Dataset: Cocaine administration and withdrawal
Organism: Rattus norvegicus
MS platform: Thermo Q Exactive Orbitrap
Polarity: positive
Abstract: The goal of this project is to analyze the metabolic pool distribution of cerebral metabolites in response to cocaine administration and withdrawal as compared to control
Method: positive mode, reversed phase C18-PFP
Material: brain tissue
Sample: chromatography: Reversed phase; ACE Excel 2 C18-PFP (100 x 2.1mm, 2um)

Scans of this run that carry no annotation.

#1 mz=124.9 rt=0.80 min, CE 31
VS (>50%) at m/z 97.1 107.1.
S (15-50%) at m/z 69.1 81.1 83.1 106.0 108.2.
M (4-15%) at m/z 68.1 79.0 80.3 82.2 84.1 96.2 98.1 125.1.
W (<4%) at m/z 67.0 94.0 109.2.

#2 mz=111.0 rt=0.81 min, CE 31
VS (>50%) at m/z 69.2 83.1 93.2.
S (15-50%) at m/z 55.2 68.1 111.1.
M (4-15%) at m/z 67.1 81.0 82.1.
W (<4%) at m/z 65.2 84.2 94.3.

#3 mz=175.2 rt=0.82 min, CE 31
VS (>50%) at m/z 112.1 129.0.
S (15-50%) at m/z 157.1.
W (<4%) at m/z 70.2 115.2 116.2 130.2 158.2.

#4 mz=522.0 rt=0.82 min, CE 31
VS (>50%) at m/z 325.0 486.7.
S (15-50%) at m/z 485.9.
M (4-15%) at m/z 342.9 504.7.
W (<4%) at m/z 504.0.

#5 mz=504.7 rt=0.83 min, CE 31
VS (>50%) at m/z 324.9.
S (15-50%) at m/z 486.3 487.1.
M (4-15%) at m/z 297.8 332.1 407.1 415.3 438.7 485.7.
W (<4%) at m/z 228.2 306.2 342.0 351.1 406.0 410.1 443.1.

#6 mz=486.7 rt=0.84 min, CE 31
VS (>50%) at m/z 324.8 467.7.
S (15-50%) at m/z 163.2 223.2 267.1 277.4 306.2 315.1 317.1 339.2 340.2 397.0 449.2 449.8 451.1 469.2.
M (4-15%) at m/z 224.4 423.2 425.3 440.7 470.6 472.1.

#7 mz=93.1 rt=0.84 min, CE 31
VS (>50%) at m/z 75.2.
M (4-15%) at m/z 57.1.

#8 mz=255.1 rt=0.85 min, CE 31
VS (>50%) at m/z 123.1.

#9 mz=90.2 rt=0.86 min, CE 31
VS (>50%) at m/z 72.1.
S (15-50%) at m/z 61.4 62.1.
M (4-15%) at m/z 73.0.

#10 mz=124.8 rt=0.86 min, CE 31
VS (>50%) at m/z 97.2 107.1.
S (15-50%) at m/z 68.0 81.1 83.1 96.2 106.0.
M (4-15%) at m/z 57.3 69.2 79.1 80.1 82.1 94.9 101.6 108.1 125.2.
W (<4%) at m/z 67.3 89.2.

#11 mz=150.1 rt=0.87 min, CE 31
VS (>50%) at m/z 123.1 131.2 132.1 150.2.
S (15-50%) at m/z 104.2 107.3 121.2 133.1.
M (4-15%) at m/z 81.2 90.1 92.9 102.3 103.2 108.2 109.1 112.2 114.0 119.0 122.1 130.2.
W (<4%) at m/z 79.2 80.3.

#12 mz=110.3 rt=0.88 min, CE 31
VS (>50%) at m/z 93.1.
M (4-15%) at m/z 67.1 82.2.
W (<4%) at m/z 68.2 83.2.
